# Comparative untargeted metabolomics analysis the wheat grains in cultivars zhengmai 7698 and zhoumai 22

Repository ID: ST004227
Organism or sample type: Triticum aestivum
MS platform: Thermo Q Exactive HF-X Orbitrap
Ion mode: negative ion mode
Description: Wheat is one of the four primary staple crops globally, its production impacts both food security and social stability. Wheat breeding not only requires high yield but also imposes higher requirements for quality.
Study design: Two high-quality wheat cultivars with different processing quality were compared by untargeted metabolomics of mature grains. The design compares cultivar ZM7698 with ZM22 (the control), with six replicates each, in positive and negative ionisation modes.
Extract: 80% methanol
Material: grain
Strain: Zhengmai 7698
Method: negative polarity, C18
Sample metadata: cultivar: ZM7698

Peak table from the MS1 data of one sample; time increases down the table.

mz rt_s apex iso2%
661.5056 664 1.4e6 -
1001.6076 664 1.3e6 -
955.6008 664 1.6e6 22
248.9544 664 1.2e6 -
1097.5851 664 1.2e6 -
316.9391 665 1.3e6 -
239.0595 666 6.3e6 -
489.3587 666 3.2e6 -
224.0269 666 2.4e6 -
225.0249 666 1.5e6 -
166.0396 666 1.1e6 -
1173.7612 666 3.2e6 38
819.5277 666 1.8e6 -
826.5280 666 1.6e6 -
803.1973 666 1.0e6 49
925.5064 668 1.9e6 -
447.3843 668 1.3e6 -
604.8718 668 1.0e6 -
451.3410 669 1.6e6 -
395.2778 670 3.2e6 -
281.2850 670 1.1e6 -
1051.5829 670 1.9e6 22
693.4950 670 1.8e6 -
367.3581 671 5.1e6 -
891.5458 671 1.4e6 -
429.3738 672 2.7e6 -
212.9987 672 1.2e6 -
937.5903 672 4.3e6 17
473.4000 672 1.3e6 -
419.3168 673 4.2e6 -
777.5530 673 4.0e6 15
693.4506 673 3.2e6 -
813.5294 673 1.4e6 44
438.3670 673 1.3e6 -
589.4265 673 1.0e6 -
1061.8243 673 3.7e6 26
759.1771 673 3.3e6 -
963.1392 673 1.3e6 -
555.2141 674 6.5e6 -
623.2018 674 4.5e6 -
691.1897 674 3.7e6 -
827.1648 674 2.9e6 -
895.1515 674 1.7e6 -
589.5178 674 1.5e6 -
329.2698 674 1.1e6 -
487.2267 675 6.4e6 5
419.2393 675 5.2e6 -
437.3637 675 5.0e6 -
413.2221 675 1.2e6 -
397.2445 675 1.2e6 -
758.4986 676 1.5e6 -
578.4301 678 1.7e6 -
729.6454 678 1.2e6 -
397.3322 679 1.2e6 -
577.4267 679 4.0e6 -
353.3062 679 2.5e6 -
566.9035 679 2.5e6 -
634.8911 679 1.8e6 20
702.8785 679 1.4e6 -
754.5038 679 1.2e6 -
1006.5234 680 1.8e6 -
1074.5109 680 1.2e6 -
870.5487 682 6.5e6 -
339.3268 682 4.5e6 -
938.5363 682 3.2e6 16
297.0471 682 1.6e6 -
563.5523 682 1.4e6 -
362.9410 682 8.2e6 13
294.9534 682 6.2e6 16
430.9283 682 3.1e6 -
498.9161 682 2.3e6 -
473.4001 682 1.5e6 -
159.9782 683 2.1e6 -
226.9657 683 6.6e6 -
742.5844 684 6.1e6 15
788.5900 684 2.5e6 15
839.5531 685 2.3e6 16
854.8307 685 1.3e6 -
684.6433 685 1.2e6 -
793.5474 685 1.1e6 -
309.2800 685 7.7e6 -
650.8688 685 6.3e6 -
718.8564 685 4.0e6 -
144.9983 685 2.5e6 -
786.8442 685 2.4e6 -
377.2674 685 1.6e6 -
943.6309 685 1.0e6 -
409.3688 686 3.5e6 -
728.6418 686 2.3e6 -
443.3533 686 1.8e6 -
312.2909 686 1.5e6 -
1055.6146 686 1.3e6 -
409.3328 687 1.4e6 -
624.5215 688 6.5e6 11
780.8270 688 2.9e6 -
560.8864 688 1.9e6 -
628.8739 688 1.4e6 -
696.8618 688 1.0e6 -
941.6214 688 4.2e6 -
694.6359 689 2.1e6 -
